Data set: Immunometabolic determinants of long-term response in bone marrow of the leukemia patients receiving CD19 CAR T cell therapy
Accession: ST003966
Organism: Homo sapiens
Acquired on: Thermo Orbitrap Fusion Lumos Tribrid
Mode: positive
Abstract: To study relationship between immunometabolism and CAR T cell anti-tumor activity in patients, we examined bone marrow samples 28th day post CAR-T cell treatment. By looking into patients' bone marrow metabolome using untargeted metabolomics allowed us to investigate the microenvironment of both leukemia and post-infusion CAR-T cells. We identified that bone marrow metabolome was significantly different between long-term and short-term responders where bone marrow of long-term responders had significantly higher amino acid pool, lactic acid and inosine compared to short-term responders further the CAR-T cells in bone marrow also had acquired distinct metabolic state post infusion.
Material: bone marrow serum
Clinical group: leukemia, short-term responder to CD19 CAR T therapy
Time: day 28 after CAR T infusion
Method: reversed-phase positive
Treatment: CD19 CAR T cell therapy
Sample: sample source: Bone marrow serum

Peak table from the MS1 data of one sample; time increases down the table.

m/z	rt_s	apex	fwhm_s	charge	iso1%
123.0804	629	3.6e6	4	-	-
637.4938	629	2.7e6	2	-	-
754.5385	629	1.7e6	16	-	-
703.5716	629	1.2e6	57	-	-
586.4339	629	1.2e6	7	-	-
626.2962	629	1.0e6	11	-	-
608.9493	629	9.0e5	7	-	-
581.2897	629	8.3e5	7	1	59
291.8900	629	7.8e5	14	-	-
334.9120	630	2.2e6	42	-	-
293.8855	630	1.3e6	23	-	-
101.0114	630	8.9e5	5	-	-
178.2878	630	3.0e6	5	-	-
292.8878	630	2.0e6	14	-	-
552.8308	630	1.3e6	11	-	-
681.4943	630	1.2e6	8	2	62
333.9142	630	9.8e5	15	-	-
552.3313	630	9.2e5	11	-	-
363.1233	630	7.7e5	8	2	68
688.5208	630	7.4e5	4	-	-
120.0255	630	6.8e5	45	-	-
144.9822	631	4.6e6	35	-	-
644.4947	631	1.2e6	4	-	-
659.4812	631	9.8e5	7	2	62
109.5153	631	6.3e5	13	-	-
627.2948	631	2.0e6	16	1	44
763.5254	631	8.7e5	6	-	-
465.3570	631	8.0e5	12	-	-
586.9362	631	7.6e5	5	-	-
673.5276	631	6.0e5	21	-	-
115.9640	632	3.7e6	2	-	-
512.4155	632	1.7e6	6	-	-
755.0431	632	7.8e5	7	-	-
123.0804	632	3.6e6	5	-	-
228.2324	633	4.0e6	2	-	-
785.5870	633	9.9e5	39	-	-
442.2720	633	4.4e6	3	2	55
331.2129	633	3.3e6	2	-	-
441.7719	633	3.2e6	3	-	-
190.0009	633	2.5e6	3	-	-
222.1146	633	2.5e6	2	-	-
285.2425	633	2.1e6	3	-	-
540.5350	633	1.9e6	3	-	-
211.2056	633	1.9e6	3	-	-
549.1282	633	1.2e6	3	-	-
508.1013	633	1.1e6	3	-	-
191.9963	633	1.0e6	3	-	-
470.7304	633	9.4e5	2	-	-
560.3790	633	7.7e5	3	-	-
510.0965	633	7.4e5	2	-	-
733.0306	633	6.8e5	5	-	-
424.3635	634	1.5e6	5	-	-
394.3162	634	9.5e5	12	-	-
442.3893	634	8.7e5	6	-	-
670.1434	634	8.7e5	7	-	-
115.9640	635	3.6e6	4	-	-
468.3894	635	1.5e6	6	1	40
757.5566	635	1.4e6	87	-	-
637.4681	635	9.4e5	5	2	59
397.3314	635	7.5e5	6	-	-
783.5719	635	2.6e6	84	-	-
122.0964	635	2.4e6	33	-	-
112.5196	635	1.5e6	29	-	-
732.5274	635	7.0e5	6	-	-
644.4942	636	1.2e6	5	-	-
464.3135	636	9.3e5	5	-	-
718.5058	636	7.9e5	8	-	-
767.8717	636	6.1e5	4	-	-
101.5087	636	2.6e6	50	-	-
114.0165	636	9.4e5	50	-	-
600.4684	637	1.6e6	3	1	39
508.3397	637	1.5e6	12	1	32
311.8960	637	5.9e5	35	-	-
556.4415	637	1.8e6	3	-	-
718.8399	637	8.2e5	9	-	-
208.0153	638	1.2e6	82	-	-
501.3942	638	6.4e5	2	-	-
711.0170	638	6.0e5	6	-	-
101.0115	639	1.1e6	12	-	-
762.5913	639	9.9e5	61	-	-
688.5016	639	7.0e5	6	-	-
100.5128	639	3.5e6	5	-	-
178.2886	639	2.9e6	2	-	-
786.5997	639	2.2e6	66	-	-
810.5999	639	1.2e6	52	-	-
792.5465	639	7.5e5	15	-	-
294.8831	639	7.1e5	22	-	-
339.2893	639	6.6e5	8	-	-
123.0804	640	4.1e6	6	-	-
268.2455	640	2.8e6	40	-	-
679.4485	640	9.0e5	10	-	-
336.3263	640	6.0e5	2	-	-
570.3554	640	2.1e6	8	1	30
350.2901	640	1.1e6	10	-	-
132.5312	640	7.2e5	23	-	-
319.2844	641	2.9e6	3	1	25
336.3110	641	2.5e6	3	-	-
364.3422	641	2.0e6	2	-	-
371.1011	641	1.6e6	3	-	-
223.0638	641	1.5e6	3	-	-
